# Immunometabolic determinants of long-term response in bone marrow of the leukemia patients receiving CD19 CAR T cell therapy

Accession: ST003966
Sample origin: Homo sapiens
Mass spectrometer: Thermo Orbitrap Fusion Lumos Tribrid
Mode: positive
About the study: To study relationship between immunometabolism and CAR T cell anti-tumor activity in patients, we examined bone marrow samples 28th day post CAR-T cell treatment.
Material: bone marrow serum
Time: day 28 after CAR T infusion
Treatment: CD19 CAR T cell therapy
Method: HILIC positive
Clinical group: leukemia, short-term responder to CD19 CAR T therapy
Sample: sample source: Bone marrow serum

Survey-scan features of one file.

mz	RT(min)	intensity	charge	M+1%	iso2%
385.0317	9.80	2.6e5	1	41	51
410.0461	9.80	2.5e5	1	40	-
340.9628	9.80	2.1e5	-	-	-
322.0025	9.80	2.1e5	-	-	-
225.0722	9.80	1.9e5	-	-	-
296.9893	9.80	1.8e5	-	-	-
82.9973	9.80	1.8e5	-	-	-
143.0186	9.80	1.7e5	-	-	-
326.0686	9.80	1.6e5	-	-	-
202.0561	9.81	1.7e6	1	4	8
143.0357	9.81	1.1e6	1	11	7
282.0137	9.81	8.8e5	1	17	14
160.0455	9.81	5.8e5	-	-	-
244.0318	9.81	4.9e5	-	-	-
326.0573	9.81	2.2e5	1	30	30
303.9920	9.81	2.1e5	1	31	27
303.0527	9.81	1.9e5	-	-	-
370.0306	9.82	4.9e5	1	34	-
327.0070	9.82	3.3e5	-	-	-
300.0244	9.82	1.7e5	-	-	-
161.0295	9.82	1.6e5	-	-	-
165.0010	9.83	8.7e5	-	-	-
126.0913	9.83	3.0e5	-	-	-
165.0546	9.84	3.1e5	-	-	-
265.0522	9.84	1.6e5	-	-	-
269.0453	9.85	5.7e5	1	19	9
165.0591	9.85	3.5e5	-	-	-
166.0480	9.85	1.8e5	-	-	-
249.0016	9.85	1.6e5	-	-	-
83.0604	9.86	5.1e5	-	-	-
206.0275	9.86	3.2e5	-	-	-
285.0084	9.86	2.6e5	-	-	-
139.9879	9.87	5.7e5	-	-	-
275.0250	9.87	2.2e5	-	-	-
329.0059	9.88	2.3e5	-	-	-
308.0246	9.88	2.2e5	-	-	-
126.1364	9.90	1.1e6	-	-	-
247.0041	9.93	9.3e5	-	-	-
279.0501	9.93	4.3e5	-	-	-
349.0008	9.93	3.0e5	-	-	-
